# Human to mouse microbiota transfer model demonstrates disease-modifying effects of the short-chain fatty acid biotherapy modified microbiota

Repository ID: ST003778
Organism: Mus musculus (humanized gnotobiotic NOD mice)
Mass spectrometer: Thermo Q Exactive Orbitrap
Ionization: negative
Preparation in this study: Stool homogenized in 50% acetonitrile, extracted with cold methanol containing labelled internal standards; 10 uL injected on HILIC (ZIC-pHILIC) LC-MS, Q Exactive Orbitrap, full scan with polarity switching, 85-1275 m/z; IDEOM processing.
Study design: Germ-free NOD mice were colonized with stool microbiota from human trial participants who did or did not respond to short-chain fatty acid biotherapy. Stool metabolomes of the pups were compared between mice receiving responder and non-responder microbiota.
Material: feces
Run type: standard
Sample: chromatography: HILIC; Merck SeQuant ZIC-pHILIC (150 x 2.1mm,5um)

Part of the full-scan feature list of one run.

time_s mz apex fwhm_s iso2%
30 107.036 1.5e5 4 -
30 121.052 1.3e5 4 -
30 136.052 1.3e5 5 -
30 132.057 9.7e4 4 -
30 163.062 9.7e4 4 -
30 145.052 7.8e4 4 -
30 148.052 7.5e4 6 -
30 150.067 6.9e4 4 -
30 177.078 4.6e4 5 -
30 133.052 4.3e4 6 -
30 189.078 3.9e4 4 -
43 122.036 1.1e5 4 -
43 148.052 1.0e5 4 -
43 163.062 9.9e4 8 -
43 121.052 9.3e4 4 -
43 133.052 8.1e4 4 -
43 134.036 7.8e4 5 -
43 131.036 5.9e4 5 -
43 138.067 5.1e4 10 -
43 175.062 5.0e4 6 -
43 177.078 4.0e4 6 -
43 162.067 3.9e4 10 -
43 135.067 3.9e4 6 -
43 161.046 3.6e4 5 -
43 172.958 3.3e4 5 -
77 145.052 2.0e5 4 -
77 148.052 1.9e5 4 -
77 124.052 1.4e5 4 -
77 120.057 1.3e5 4 -
77 91.030 1.3e5 6 -
77 150.067 1.2e5 4 -
77 159.067 1.1e5 4 -
77 175.062 1.1e5 7 -
77 122.036 1.0e5 4 -
77 134.036 1.0e5 4 -
77 177.078 9.7e4 7 -
77 111.056 9.6e4 5 -
77 133.052 9.3e4 4 -
77 147.067 9.2e4 4 -
77 131.036 8.5e4 4 -
77 189.078 8.2e4 6 -
77 162.067 7.2e4 4 -
77 97.041 7.1e4 6 -
77 138.067 7.1e4 4 -
77 130.041 6.8e4 5 -
77 95.025 6.6e4 4 -
77 107.025 6.5e4 7 -
77 149.047 6.4e4 6 -
77 173.083 6.3e4 4 -
77 110.036 6.1e4 5 -
77 118.041 6.1e4 4 -
77 105.046 5.8e4 7 -
77 198.078 5.6e4 5 -
77 161.047 5.6e4 5 -
77 186.078 5.4e4 7 -
77 125.036 4.7e4 4 -
77 184.062 4.7e4 10 -
77 139.051 4.2e4 6 -
77 108.020 4.0e4 9 -
77 173.046 3.7e4 4 -
100 105.046 4.2e4 4 -
106 132.057 1.8e5 4 -
106 130.041 1.1e5 4 -
106 145.052 1.0e5 6 -
106 120.057 8.6e4 9 -
106 131.036 8.6e4 4 -
106 148.052 8.0e4 6 -
106 133.052 7.3e4 4 -
106 136.052 6.8e4 14 -
106 150.067 6.8e4 7 -
106 121.052 6.6e4 13 -
106 122.036 5.9e4 6 -
106 118.041 5.7e4 12 -
106 186.078 5.6e4 4 -
106 162.067 4.2e4 6 -
106 116.025 3.8e4 7 -
106 173.083 3.6e4 12 -
106 107.044 3.4e4 18 -
109 311.892 4.3e4 14 -
114 107.036 1.5e5 8 -
114 145.052 8.6e4 7 -
114 175.062 4.3e4 13 -
114 147.067 4.0e4 5 -
134 87.045 5.1e4 23 -
142 148.052 4.5e4 18 -
160 132.057 2.0e5 4 -
160 121.052 1.5e5 4 -
160 148.052 1.5e5 4 -
160 163.062 1.4e5 4 -
160 131.036 1.4e5 4 -
160 145.052 1.3e5 4 -
160 133.052 1.1e5 5 -
160 136.052 1.0e5 4 -
160 122.036 9.9e4 4 -
160 134.036 9.6e4 4 -
160 150.067 8.8e4 4 -
160 175.062 8.6e4 4 -
160 130.041 8.3e4 4 -
160 162.067 6.7e4 5 -
160 189.078 6.1e4 10 -
